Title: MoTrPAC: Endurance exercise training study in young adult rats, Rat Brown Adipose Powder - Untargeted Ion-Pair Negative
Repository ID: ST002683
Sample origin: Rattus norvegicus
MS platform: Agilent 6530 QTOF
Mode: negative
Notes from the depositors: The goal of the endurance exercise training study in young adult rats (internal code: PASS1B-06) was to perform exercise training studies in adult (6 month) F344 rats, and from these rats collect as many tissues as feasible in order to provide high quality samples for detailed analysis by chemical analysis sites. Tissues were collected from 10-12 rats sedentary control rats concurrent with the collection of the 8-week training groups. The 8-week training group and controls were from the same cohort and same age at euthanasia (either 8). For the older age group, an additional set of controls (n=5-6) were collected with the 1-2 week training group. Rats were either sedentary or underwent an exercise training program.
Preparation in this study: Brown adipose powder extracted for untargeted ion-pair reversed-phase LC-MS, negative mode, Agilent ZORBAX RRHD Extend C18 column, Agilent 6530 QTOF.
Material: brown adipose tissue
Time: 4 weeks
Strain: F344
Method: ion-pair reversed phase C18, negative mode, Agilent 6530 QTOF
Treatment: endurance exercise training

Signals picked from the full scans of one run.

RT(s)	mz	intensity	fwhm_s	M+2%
675	719.907	5.8e3	10	-
675	804.884	4.7e3	6	-
675	161.914	4.5e3	12	-
675	697.925	3.1e3	12	-
675	945.133	2.7e3	6	-
676	951.135	7.3e3	7	27
676	63.993	6.5e3	10	-
676	126.988	4.2e3	10	-
676	128.949	2.8e3	9	-
676	889.863	2.6e3	8	-
676	99.926	2.5e3	8	-
677	226.995	4.8e3	7	-
677	125.983	3.0e3	10	-
678	1146.070	5.3e3	7	24
678	561.541	4.0e3	10	-
679	1097.631	3.0e3	6	-
679	1109.125	2.4e3	7	-
680	1082.168	8.8e3	5	-
680	1159.102	6.2e3	7	-
680	1093.659	4.4e3	5	-
680	1104.147	2.7e3	5	-
680	207.011	2.3e3	6	-
681	546.075	3.9e3	6	-
681	602.208	2.8e3	9	-
682	940.622	3.9e3	4	-
682	618.204	3.3e3	6	-
682	951.613	2.8e3	4	-
683	382.549	4.2e3	6	-
683	982.022	3.2e3	10	-
683	814.089	2.4e3	6	-
683	999.122	2.3e3	6	-
684	1182.636	6.4e3	4	-
684	1171.645	6.2e3	4	-
684	852.141	6.2e3	5	16
684	999.320	4.5e3	7	30
684	1193.625	4.2e3	5	-
684	886.061	2.9e3	7	-
684	819.017	2.2e3	6	-
687	1065.001	5.4e3	8	18
687	1149.978	2.9e3	7	-
688	399.322	7.0e3	8	-
688	402.297	5.5e3	9	-
688	719.907	4.2e3	30	-
688	339.301	3.3e3	9	-
688	143.107	2.8e3	5	-
688	412.193	2.8e3	6	-
689	415.211	2.9e3	5	-
689	549.169	2.4e3	5	-
690	697.925	2.5e3	18	-
691	852.098	8.8e3	5	14
691	937.059	6.3e3	6	17
691	915.078	6.2e3	6	13
691	866.123	5.4e3	6	-
691	432.182	4.4e3	5	-
691	1022.037	4.4e3	6	15
691	811.121	3.2e3	4	-
691	1107.014	2.7e3	7	-
692	1055.347	3.1e3	5	21
693	369.240	2.5e3	7	-
693	838.195	2.4e3	8	-
694	366.266	1.1e4	6	-
694	753.219	2.8e3	6	-
695	818.014	3.8e3	7	-
695	804.884	3.0e3	31	-
700	1122.188	4.8e3	6	23
700	343.260	3.0e3	5	-
702	168.989	7.9e3	4	-
702	477.183	7.9e3	5	-
702	889.862	2.8e3	32	-
703	357.312	3.9e3	6	-
703	259.003	2.4e3	6	-
705	784.149	4.9e3	6	-
708	201.022	1.0e4	4	-
708	485.334	2.3e3	9	-
708	725.619	2.2e3	7	-
709	339.302	1.1e4	7	-
710	822.136	3.9e3	6	-
711	725.117	3.1e3	9	-
714	180.990	2.6e3	11	-
715	244.986	5.6e3	9	-
716	864.183	2.2e3	6	-
717	343.261	4.9e3	8	-
718	741.809	6.3e3	27	-
719	357.312	3.7e3	7	-
719	1081.722	3.2e3	23	-
719	276.993	2.3e3	10	-
720	1166.699	2.6e3	20	-
721	880.178	2.3e3	4	-
722	571.854	7.7e3	31	-
722	826.786	5.3e3	28	-
722	911.765	4.3e3	28	-
722	728.855	2.6e3	48	-
723	656.832	7.2e3	31	-
723	996.743	4.9e3	17	-
724	387.024	2.7e3	8	-
725	141.017	4.8e3	16	-
725	305.023	2.4e3	13	-
726	381.011	4.9e3	15	-
726	463.019	4.1e3	36	-
726	820.770	3.8e3	25	-
726	465.988	3.5e3	10	-
726	539.005	2.3e3	7	-
727	219.978	9.0e3	13	-
727	432.272	7.2e3	8	-
727	310.903	4.8e3	6	-
727	735.793	4.7e3	39	-
727	383.985	4.0e3	11	-
728	222.952	6.5e3	12	-
728	299.007	6.0e3	13	-
728	301.981	3.9e3	10	-
728	559.820	2.6e3	9	-
728	1069.684	2.2e3	17	-
728	457.000	2.2e3	13	-
729	374.994	3.6e3	7	-
729	814.753	2.5e3	13	-
730	480.860	4.7e3	17	-
730	858.133	4.6e3	6	-
730	644.797	2.9e3	9	-
730	984.708	2.7e3	14	-
730	729.775	2.7e3	11	-
731	310.905	5.3e3	22	-
733	395.882	6.5e3	23	-
733	650.815	5.3e3	24	-
733	449.013	2.6e3	16	-
734	527.032	2.4e3	5	-
734	119.036	2.1e3	10	-
735	565.838	5.4e3	25	-
735	389.242	4.6e3	8	-
736	848.150	2.5e3	7	-
737	1160.679	2.3e3	17	-
737	445.031	2.2e3	10	-
738	430.329	4.4e3	7	-
738	905.747	3.5e3	49	-
738	427.355	2.7e3	6	-
739	386.230	3.6e3	5	-
739	276.994	2.6e3	15	-
739	262.978	2.4e3	9	-
740	481.018	3.0e3	29	-
741	210.150	1.0e4	5	-
741	343.261	2.2e3	9	-
742	408.056	3.6e3	8	-
742	1075.702	2.6e3	26	-
743	990.725	2.5e3	48	-
743	226.146	2.5e3	5	-
743	410.052	2.3e3	5	-
745	497.024	2.4e3	15	-
745	559.024	2.2e3	10	-
746	477.031	2.5e3	23	-
747	850.165	5.0e3	8	-
747	438.209	3.2e3	6	-
747	469.023	2.3e3	10	-
748	924.126	3.9e3	6	-
748	535.020	2.5e3	9	-
748	1009.103	2.4e3	7	-
748	1094.082	2.2e3	7	-
748	601.027	2.2e3	17	-
748	839.150	2.2e3	7	-
749	309.000	3.0e3	12	-
749	417.012	2.4e3	21	-
749	613.030	2.1e3	9	-
750	387.021	3.1e3	24	-
750	230.987	2.2e3	10	-
751	481.015	3.4e3	9	-
751	341.006	2.6e3	34	-
754	449.012	2.6e3	9	-
754	505.034	2.5e3	6	-
754	427.027	2.5e3	12	-
754	493.022	2.2e3	10	-
755	294.986	4.5e3	6	-
755	465.022	2.5e3	15	-
755	473.026	2.2e3	12	-
757	433.011	2.6e3	17	-
757	373.012	2.4e3	40	-
757	62.987	2.2e3	13	-
759	514.284	6.9e3	6	-
759	463.018	3.7e3	10	-
759	484.375	2.9e3	5	-
759	583.027	2.4e3	16	-
760	454.052	3.3e3	5	-
760	415.016	2.5e3	22	-
760	908.208	2.2e3	7	-
761	581.022	3.6e3	12	-
761	529.025	3.1e3	16	-
761	607.036	2.6e3	7	-
761	615.035	2.6e3	18	-
761	445.023	2.3e3	19	-
764	531.016	4.5e3	23	-
764	613.020	3.3e3	15	-
764	523.032	3.2e3	6	-
764	555.036	3.1e3	16	-
764	459.021	2.6e3	20	-
765	405.018	2.9e3	27	-
766	447.027	2.9e3	6	-
767	553.037	2.4e3	29	-
767	685.034	2.4e3	17	-
768	479.025	2.6e3	27	-
769	659.038	3.3e3	20	-
771	864.180	8.0e3	6	-
771	623.043	4.0e3	11	-
771	503.019	3.5e3	8	-
771	585.036	3.1e3	25	-
771	687.038	2.9e3	13	-
771	409.004	2.8e3	20	-
771	886.163	2.7e3	7	-
771	419.013	2.6e3	10	-
772	591.037	4.1e3	27	-
772	645.029	3.9e3	18	-
772	541.026	3.7e3	18	-
772	473.015	3.5e3	17	-
772	597.039	3.3e3	10	-
772	339.004	2.4e3	21	-
772	431.288	2.3e3	9	-
772	675.036	2.2e3	20	-
772	395.012	2.2e3	9	-
773	543.032	4.0e3	26	-
773	435.011	3.1e3	67	-
773	463.024	2.5e3	5	-
773	299.002	2.2e3	19	-
773	512.021	2.2e3	25	-
774	551.027	4.3e3	13	-
774	433.009	3.5e3	40	-
774	373.008	2.8e3	13	-
774	489.021	2.6e3	24	-
774	400.245	2.5e3	5	-
774	387.015	2.4e3	9	-
775	443.016	3.2e3	46	-
775	429.017	2.7e3	26	-
776	427.012	2.6e3	32	-
776	359.000	2.5e3	14	-
777	545.027	5.4e3	63	-
777	507.023	3.7e3	10	-
778	497.021	4.9e3	60	-
778	525.026	4.3e3	57	-
778	477.015	4.1e3	47	-
778	571.035	3.7e3	29	-
778	553.030	3.4e3	12	-
778	331.001	2.2e3	33	-
779	405.014	2.7e3	24	-
779	417.016	2.5e3	19	-
780	558.328	5.9e3	6	-
780	440.225	5.8e3	6	-
780	143.991	3.9e3	14	-
780	509.026	3.6e3	18	-
780	459.012	3.1e3	25	-
780	431.016	2.3e3	17	-
781	428.277	3.8e3	6	-
781	511.025	3.7e3	37	-
781	489.017	3.2e3	20	-
781	521.026	2.9e3	37	-
781	417.010	2.9e3	25	-
781	439.012	2.8e3	15	-
781	351.007	2.6e3	26	-
781	757.042	2.2e3	15	-
781	555.354	2.2e3	4	-
782	537.020	6.8e3	52	-
782	499.018	4.9e3	50	-
782	541.033	4.3e3	42	-
782	591.038	4.2e3	8	-
782	461.021	3.3e3	32	-
782	419.007	3.0e3	20	-
782	363.004	3.0e3	37	-
782	403.012	2.9e3	22	-
782	471.018	2.9e3	36	-
782	310.993	2.3e3	6	-
783	563.024	5.6e3	51	-
783	531.022	5.5e3	59	-
783	513.023	4.6e3	66	-
783	491.016	4.4e3	13	-
783	465.016	4.2e3	51	-
783	437.014	3.4e3	29	-
783	381.002	3.3e3	10	-
783	445.014	3.1e3	36	-
783	391.005	3.0e3	57	-
783	421.014	3.0e3	5	-
783	409.000	2.8e3	8	-
783	413.013	2.6e3	35	-
784	563.030	5.7e3	24	-
784	609.036	5.1e3	46	-
784	423.011	3.8e3	55	-
784	449.017	3.4e3	54	-
784	457.019	2.8e3	31	-
784	751.048	2.6e3	10	-
784	546.028	2.3e3	26	-
785	595.029	6.1e3	63	-
785	561.029	5.7e3	54	-
785	455.016	5.2e3	49	-
785	509.021	4.3e3	15	-
785	527.028	4.3e3	59	-
785	493.021	4.2e3	44	-
785	441.007	3.9e3	43	-
785	453.012	3.7e3	32	-
785	447.017	3.4e3	44	-
785	343.260	2.5e3	6	-
785	393.005	2.3e3	9	-
786	143.107	7.8e3	5	-
786	551.029	6.4e3	40	-
786	517.018	5.3e3	60	-
786	501.025	5.1e3	26	-
786	589.034	4.8e3	50	-
786	401.337	4.0e3	6	-
786	539.032	4.0e3	31	-
786	605.035	3.9e3	39	-
786	763.028	3.4e3	9	-
786	395.009	2.5e3	18	-
786	516.023	2.3e3	49	-
786	602.028	2.2e3	8	-
787	577.030	6.1e3	66	-
787	533.026	5.9e3	50	85
787	385.271	5.4e3	7	-
787	483.022	4.1e3	38	101
787	332.183	3.4e3	4	-
787	383.008	2.3e3	24	-
788	251.096	8.7e3	5	-
788	519.023	6.5e3	46	-
788	469.024	4.9e3	41	-
788	575.031	4.7e3	40	-
788	467.015	4.1e3	59	-
788	475.015	3.6e3	34	-
788	479.014	3.4e3	30	-
788	413.005	2.7e3	33	-
788	847.049	2.6e3	20	-
789	505.014	6.9e3	42	-
789	591.030	4.9e3	22	-
789	567.028	4.6e3	32	-
789	559.033	4.4e3	45	-
789	669.042	4.0e3	26	-
789	507.028	3.7e3	42	-
789	461.015	3.4e3	19	-
789	421.009	3.3e3	22	-
789	479.022	3.2e3	20	-
789	582.028	3.1e3	53	-
789	851.043	3.0e3	14	-
789	415.014	2.9e3	22	-
789	570.029	2.7e3	11	-
789	392.998	2.7e3	26	-
789	610.031	2.5e3	5	-
790	579.029	5.7e3	59	-
790	473.009	5.6e3	48	-
790	487.019	5.5e3	51	-
790	547.025	5.2e3	59	-
790	529.021	5.1e3	8	-
790	541.020	4.9e3	26	-
790	587.031	4.6e3	25	-
790	511.020	4.3e3	5	-
790	603.034	4.3e3	57	-
790	649.039	4.2e3	27	-
790	578.034	3.2e3	37	-
790	236.105	2.7e3	4	-
790	855.054	2.6e3	7	-
790	598.040	2.5e3	8	-
790	656.051	2.5e3	21	-
790	845.053	2.4e3	14	-
790	389.006	2.2e3	23	-
790	652.038	2.2e3	25	-
791	529.027	5.9e3	44	-
791	378.154	4.7e3	5	-
791	483.014	4.6e3	17	-
791	463.011	3.6e3	47	-
791	451.013	3.6e3	20	-
791	471.010	3.5e3	44	-
791	425.009	2.8e3	36	-
791	375.179	2.7e3	5	-
791	514.023	2.4e3	49	-
792	515.021	5.7e3	64	-
792	557.031	5.1e3	56	-
792	543.027	4.7e3	35	-
792	577.026	4.6e3	6	-
792	585.028	4.6e3	31	-
792	553.019	4.4e3	55	-
792	675.033	4.1e3	18	-
792	439.007	3.2e3	31	-
792	431.013	2.8e3	6	-
792	702.044	2.7e3	22	-
792	827.051	2.6e3	8	-
792	867.053	2.6e3	34	-
792	532.023	2.4e3	53	-
793	401.006	3.5e3	42	-
793	648.033	2.7e3	19	-
794	623.036	4.9e3	44	-
794	324.996	2.2e3	8	-
795	571.030	3.8e3	24	-
795	652.045	3.1e3	16	-
795	592.033	2.9e3	17	-
795	638.040	2.7e3	21	-
795	381.004	2.7e3	10	-
795	548.022	2.5e3	18	-
796	549.020	5.5e3	65	-
796	507.016	3.6e3	25	-
796	457.010	3.4e3	18	-
796	407.005	3.0e3	25	-
796	620.040	2.4e3	35	-
796	879.058	2.3e3	51	-
797	611.032	5.5e3	49	-
797	495.023	4.1e3	66	-
797	469.014	3.8e3	21	-
797	813.051	3.4e3	56	-
797	835.045	3.2e3	21	-
797	668.046	2.4e3	10	-
798	671.036	5.5e3	58	-
798	565.030	5.4e3	31	-
